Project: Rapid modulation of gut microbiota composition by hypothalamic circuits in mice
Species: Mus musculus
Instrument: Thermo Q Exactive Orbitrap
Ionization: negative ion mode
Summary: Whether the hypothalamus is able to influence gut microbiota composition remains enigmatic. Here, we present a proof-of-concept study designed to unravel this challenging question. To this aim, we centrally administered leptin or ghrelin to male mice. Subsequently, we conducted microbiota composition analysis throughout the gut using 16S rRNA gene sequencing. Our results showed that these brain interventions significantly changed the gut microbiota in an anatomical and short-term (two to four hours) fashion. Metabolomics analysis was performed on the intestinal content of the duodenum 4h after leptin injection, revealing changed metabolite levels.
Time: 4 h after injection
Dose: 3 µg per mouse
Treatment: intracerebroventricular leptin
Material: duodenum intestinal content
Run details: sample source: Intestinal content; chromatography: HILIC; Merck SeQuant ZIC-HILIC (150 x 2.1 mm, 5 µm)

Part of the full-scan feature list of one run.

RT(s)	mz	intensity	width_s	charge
621	442.2306	8.8e4	29	-
621	142.9829	8.2e4	64	-
621	231.9441	8.2e4	29	-
621	90.9854	7.4e4	153	-
621	231.9200	7.3e4	28	-
621	325.2386	4.7e4	48	-
621	453.2858	4.7e4	86	-
621	80.9641	3.7e4	22	-
621	256.8218	3.4e4	19	-
624	444.2101	7.6e5	13	-
624	129.0207	3.6e5	96	-
624	329.1833	3.2e5	16	-
624	403.2201	2.9e5	25	-
624	90.9817	2.8e5	22	-
624	112.9891	2.5e5	19	-
624	124.9563	2.5e5	22	-
624	365.1599	2.3e5	16	-
624	73.0297	1.6e5	57	-
624	121.0308	1.3e5	89	-
624	100.9470	1.2e5	22	-
624	182.9997	8.0e4	28	-
624	245.9473	7.6e4	41	-
624	272.9922	5.7e4	19	-
624	453.3049	5.5e4	108	-
627	71.0140	3.4e5	13	-
627	529.2622	2.9e5	13	-
627	248.9220	2.4e5	28	-
627	158.0833	2.1e5	48	-
627	145.0518	1.5e5	83	-
627	302.1359	1.2e5	16	-
627	178.0519	1.1e5	51	-
627	91.0180	9.1e4	54	-
627	88.0046	8.3e4	80	-
627	122.0096	6.8e4	38	-
627	116.9299	6.7e4	13	-
627	157.9773	4.6e4	28	-
627	146.9672	4.5e4	22	-
627	173.0829	4.4e4	35	-
631	274.1406	6.8e5	16	1
631	112.0417	6.3e5	19	-
631	205.0659	5.0e5	13	-
631	146.0470	4.8e5	35	-
631	219.0150	3.2e5	41	-
631	197.0674	2.8e5	25	-
631	132.9931	2.8e5	568	-
631	151.0623	2.5e5	32	-
631	190.0552	2.4e5	29	-
631	137.1057	2.0e5	35	-
631	253.0138	1.9e5	16	-
631	428.2151	1.9e5	13	-
631	147.0310	1.9e5	22	-
631	279.2329	1.5e5	137	-
631	351.1529	1.5e5	19	-
631	289.1598	1.4e5	16	-
631	218.1039	1.3e5	35	-
631	194.0256	1.1e5	9	-
631	373.1733	1.1e5	16	-
631	126.0322	1.0e5	150	-
631	125.0369	9.5e4	48	-
631	417.1993	9.4e4	19	-
631	124.0208	9.3e4	29	-
631	144.9246	9.3e4	19	-
631	188.0760	8.9e4	29	-
631	78.9192	8.4e4	38	-
631	192.0147	6.9e4	16	-
631	159.0675	6.9e4	83	-
631	205.0360	6.4e4	57	-
631	124.0416	4.3e4	19	-
631	188.0936	4.2e4	35	-
631	281.2484	4.1e4	25	-
631	152.0306	3.7e4	19	-
631	400.2790	3.2e4	19	-
634	68.9958	3.4e5	16	-
634	315.1674	2.0e5	16	-
634	277.0862	1.8e5	13	-
634	430.2306	1.7e5	10	-
634	172.0989	1.7e5	38	-
634	125.0005	1.4e5	35	-
634	217.0656	1.2e5	22	-
634	132.0137	1.2e5	32	-
634	172.0261	1.1e5	22	-
634	187.0985	1.0e5	41	-
634	80.9172	8.2e4	29	-
634	138.0209	7.9e4	80	-
634	196.0751	7.7e4	19	-
634	131.0474	6.8e4	76	-
634	317.1553	6.7e4	16	-
634	144.0466	4.2e4	16	-
637	301.1517	6.3e5	19	1
637	244.1304	5.3e5	13	-
637	230.1149	4.4e5	13	-
637	513.2665	4.0e5	13	-
637	258.1457	3.9e5	16	-
637	154.0157	3.6e5	29	-
637	122.0261	6.9e4	105	-
637	290.1143	6.3e4	19	-
637	132.0314	5.1e4	44	-
637	121.0171	4.8e4	32	-
637	156.0313	4.7e4	32	-
640	151.0272	5.9e5	54	-
640	290.0645	3.0e5	10	-
640	146.0834	2.9e5	19	-
640	251.1036	1.9e5	10	-
640	144.0678	1.5e5	51	-
640	222.0270	1.5e5	29	-
640	144.0136	1.4e5	25	-
640	224.1296	1.0e5	29	-
640	162.0242	9.5e4	19	-
640	120.0712	9.3e4	54	-
640	192.0675	9.2e4	57	-
640	157.0378	9.2e4	45	-
640	188.0572	8.1e4	35	-
640	248.0776	7.8e4	32	-
640	237.0619	7.3e4	29	-
640	159.0311	6.5e4	16	-
640	210.0778	6.2e4	57	-
640	177.0414	5.4e4	99	-
643	203.1042	5.5e5	13	-
643	154.0587	3.5e5	48	-
643	120.9291	3.2e5	19	-
643	174.0999	1.7e5	35	-
643	128.9688	1.6e5	16	-
643	128.9991	1.6e5	13	-
643	145.9509	1.5e5	19	-
643	286.8532	1.5e5	16	-
643	150.0407	1.3e5	35	-
643	180.0167	8.4e4	51	-
643	90.9883	7.2e4	80	-
643	91.0226	6.5e4	48	-
647	128.9554	9.1e5	13	-
647	128.9649	7.9e5	16	-
647	466.8029	5.8e5	16	-
647	550.7631	4.3e5	13	-
647	128.9674	3.5e5	13	-
647	128.9536	2.7e5	16	-
647	128.9218	2.2e5	16	-
647	634.7277	1.9e5	13	-
647	716.6915	1.7e5	13	-
647	128.9500	1.3e5	13	-
647	243.1713	9.4e4	32	-
647	132.9630	8.6e4	16	-
650	187.1096	7.5e5	35	-
650	201.1252	5.2e5	38	-
650	172.9866	1.9e5	19	-
650	229.1560	1.8e5	32	-
650	317.1257	1.7e5	16	-
650	185.0939	1.5e5	19	-
650	91.0123	1.0e5	86	-
650	91.0159	9.7e4	16	-
650	90.9913	8.9e4	51	-
650	142.9763	8.9e4	16	-
650	136.0352	8.6e4	83	-
650	94.0122	5.6e4	105	-
650	181.0378	5.1e4	35	-
650	185.0575	5.1e4	64	-
653	129.0012	1.8e5	13	-
653	84.9697	9.8e4	16	-
653	213.1249	8.5e4	29	-
653	248.0329	8.5e4	13	-
656	68.9958	2.4e5	19	-
656	231.1354	6.3e4	61	-
656	325.2386	6.2e4	19	-
656	401.2914	3.7e4	29	-
656	140.0366	3.7e4	61	-
659	125.0057	8.7e5	13	-
659	191.9956	3.8e5	13	-
659	207.0516	2.0e5	144	-
659	283.2642	6.1e4	51	-
662	163.0260	4.7e5	115	-
662	91.0281	4.0e5	32	-
662	188.1131	4.7e4	32	-
666	558.2898	6.0e5	13	-
666	430.2307	4.8e5	10	-
666	68.9958	3.4e5	13	-
666	347.1363	3.2e5	10	-
666	244.1303	2.6e5	13	-
666	292.0971	2.3e5	10	-
666	446.2256	2.2e5	13	-
666	218.9643	1.7e5	42	-
666	460.2412	1.0e5	16	-
666	421.1743	1.0e5	13	-
666	134.0008	4.4e4	29	-
669	327.1674	9.0e5	13	-
669	115.0050	9.0e5	29	1
669	186.0392	8.4e5	9	-
669	126.9372	6.9e5	13	-
669	190.0189	5.9e5	13	-
669	332.1466	5.9e5	13	-
669	140.9873	5.2e5	16	-
669	128.9343	4.7e5	16	-
669	375.1888	4.5e5	13	-
669	433.1941	4.3e5	9	-
669	500.2468	3.3e5	9	-
669	119.0493	3.3e5	9	-
669	386.2048	3.2e5	13	-
669	122.0593	3.2e5	9	-
669	112.0417	3.0e5	13	-
669	189.0889	2.9e5	13	-
669	82.9546	2.7e5	13	-
669	373.1731	2.7e5	13	-
669	164.0575	2.7e5	9	-
669	187.9427	2.6e5	16	-
669	177.0349	2.5e5	9	-
669	232.9316	2.5e5	16	-
669	179.0571	2.5e5	19	-
669	192.0345	2.4e5	16	-
669	165.0418	2.4e5	19	-
669	286.1407	2.2e5	16	-
669	171.0786	2.1e5	13	-
669	432.2100	2.0e5	16	-
669	686.1435	1.9e5	19	-
669	315.1675	1.7e5	13	-
669	302.0470	1.7e5	16	-
669	77.0288	1.6e5	9	-
669	402.1995	1.6e5	13	-
669	98.9499	1.5e5	22	-
669	359.1576	1.3e5	22	-
669	514.2841	1.3e5	22	-
669	203.9372	1.1e5	16	-
669	83.0256	1.1e5	16	-
669	84.9518	9.4e4	22	-
669	130.9312	8.5e4	22	-
669	186.9347	8.1e4	16	-
669	473.2364	6.1e4	38	-
669	267.9524	4.5e4	22	-
669	73.0297	3.7e4	25	-
672	256.0498	6.6e5	16	-
672	260.1249	6.2e5	13	-
672	320.0924	5.2e5	9	-
672	414.1995	4.1e5	13	-
672	416.2152	3.7e5	13	-
672	215.1405	3.3e5	13	-
672	725.3604	3.1e5	13	-
672	133.0103	2.9e5	29	-
672	301.1519	2.2e5	19	-
672	372.1890	2.2e5	16	-
672	169.0516	1.8e5	19	-
672	287.1360	1.7e5	22	-
672	229.9376	1.4e5	13	-
672	72.9932	1.1e5	16	-
672	145.0518	1.1e5	45	-
672	194.0135	9.5e4	19	-
672	313.2385	9.5e4	121	-
672	91.9909	9.3e4	51	-
672	404.1582	9.1e4	9	-
672	233.9304	8.2e4	22	-
672	222.0639	7.1e4	22	-
672	119.0362	6.9e4	22	-
672	194.1042	6.6e4	22	-
672	211.1094	4.9e4	16	-
675	214.0241	3.7e5	13	-
675	469.2415	1.2e5	16	-
675	203.0834	7.5e4	118	-
675	227.1407	7.0e4	73	-
675	173.0577	3.9e4	25	-
678	346.1622	2.5e5	16	-
678	303.2329	2.0e5	234	1
678	243.0986	1.6e5	13	-
678	248.0711	8.4e4	22	-
678	117.0571	5.3e4	16	-
678	118.0175	5.2e4	25	-
682	78.9594	9.2e5	13	-
682	156.9918	5.2e5	13	-
682	460.2046	1.8e5	16	-
685	221.0607	9.3e5	13	-
685	361.1730	5.4e5	13	-
685	388.1839	4.6e5	13	-
685	245.9842	3.8e5	16	-
685	178.9737	2.6e5	32	-
685	230.1149	2.5e5	22	-
685	190.9293	2.0e5	25	-
685	308.0988	1.3e5	19	-
685	66.0097	1.1e5	45	-
685	146.9398	8.0e4	25	-
688	193.0361	5.1e5	16	-
688	68.9958	3.3e5	32	-
688	86.0001	2.6e5	35	-
688	171.0786	2.2e5	16	-
688	273.0201	1.9e5	22	-
688	146.9672	1.7e5	19	-
688	182.9975	1.1e5	86	-
688	467.3015	8.1e4	128	-
688	99.0096	6.6e4	25	-
688	423.2751	6.3e4	70	-
688	124.9562	5.4e4	25	-
691	189.0889	4.2e5	16	-
691	267.0985	2.8e5	13	-
691	375.2756	1.0e5	58	-
691	327.2332	9.6e4	67	-
691	91.9907	7.4e4	16	-
691	190.0552	6.4e4	13	-
691	194.0830	4.8e4	115	-
694	186.0392	3.8e5	23	-
694	112.9811	3.7e5	19	-
698	157.0129	4.8e5	29	-
698	414.0437	4.1e5	13	-
698	102.9579	3.8e5	22	-
698	127.0027	3.0e5	22	-
698	622.8929	2.9e5	13	2
698	758.8693	2.7e5	13	-
698	262.9759	2.0e5	19	-
698	62.2413	1.5e5	16	-
698	146.0294	1.4e5	32	-
698	84.9913	1.4e5	22	-
698	170.9453	1.1e5	16	-
698	246.9601	7.5e4	26	-
701	112.9838	9.0e5	19	-
701	792.8623	6.8e5	13	1
701	112.9924	6.2e5	19	-
701	346.0561	5.5e5	38	1
701	690.8807	3.3e5	13	2
701	860.8506	3.1e5	13	-
701	113.0198	3.0e5	29	-
701	180.9830	2.8e5	16	-
701	466.9386	1.6e5	16	-
701	534.9249	1.6e5	13	-
701	482.0302	1.5e5	13	-
701	602.9138	1.0e5	13	-
701	91.0188	7.4e4	39	-
701	264.9343	4.6e4	22	-
704	104.9551	1.2e5	26	-
704	197.9639	8.3e4	22	-
704	181.0378	5.4e4	42	-
707	91.0270	3.1e5	29	-
707	112.9545	2.1e5	26	-
707	306.9192	1.0e5	16	-
707	112.9999	8.3e4	51	-
707	268.9418	4.6e4	19	-
710	391.0163	3.6e5	13	-
710	68.9959	2.6e5	13	-
710	127.0527	2.5e5	10	-
710	196.0292	1.1e5	13	-
710	109.0420	6.5e4	45	-
714	74.0250	6.9e5	13	-
714	90.9937	1.4e5	32	-
714	261.0225	1.1e5	13	-
714	160.0819	2.8e4	61	-
717	129.9770	8.0e5	19	-
717	193.0361	5.1e5	22	-
717	257.0756	1.8e5	16	-
717	248.0779	2.9e4	26	-
720	189.0138	6.7e5	10	-
720	216.0243	4.7e5	10	-
720	372.1891	3.4e5	10	-
720	267.0210	3.0e5	10	-
720	91.0285	2.9e5	13	-
720	240.0107	2.2e5	10	-
720	164.0399	1.8e5	13	-
720	358.1734	1.7e5	10	-
720	331.1624	1.5e5	13	-
720	304.0789	1.1e5	10	-
720	514.2842	6.7e4	32	-
720	134.0009	5.0e4	22	-
723	217.0835	8.3e5	10	-
723	173.0100	7.1e5	26	-
723	108.0436	7.1e5	13	-
723	234.0558	6.4e5	13	-
723	154.9998	5.2e5	51	-
723	201.0888	5.0e5	10	-
723	114.0209	3.7e5	13	-
723	238.9943	2.9e5	13	-
723	172.0109	2.3e5	13	-
723	182.9806	9.2e4	51	-
723	119.0362	5.4e4	45	-
723	115.0414	5.2e4	35	-
723	113.0258	5.0e4	29	-
726	115.0050	4.8e5	13	-
726	200.0185	4.5e5	13	-
726	345.1784	2.3e5	13	-
726	309.1053	1.9e5	10	-
726	217.0081	1.6e5	13	-
726	275.0882	1.2e5	19	-
726	403.3069	5.4e4	42	-
726	450.2864	4.2e4	51	-
726	98.9498	4.0e4	45	-
726	235.9265	3.7e4	16	-
730	207.0451	7.8e5	13	-
730	361.1732	5.9e5	13	-
730	246.1096	4.0e5	13	-
730	91.0274	3.8e5	19	-
730	68.9958	3.4e5	29	-
730	505.2258	3.3e5	13	-
730	128.9609	3.1e5	99	-
730	146.0294	1.7e5	51	-
730	222.0001	1.3e5	16	-
730	432.2104	1.3e5	26	-
730	516.1881	1.3e5	26	-
730	302.1358	8.4e4	16	-
730	282.0942	7.6e4	13	-
730	127.0415	3.8e4	35	-
730	118.0062	3.5e4	32	-
730	164.0294	3.4e4	32	-
730	177.0416	3.3e4	26	-
730	183.0562	2.7e4	45	-
733	146.9672	7.2e5	42	-
733	347.1575	1.6e5	19	-
733	172.9588	1.1e5	45	-
733	66.0097	9.9e4	35	-
733	242.1149	9.8e4	13	-
733	308.0921	6.1e4	29	-
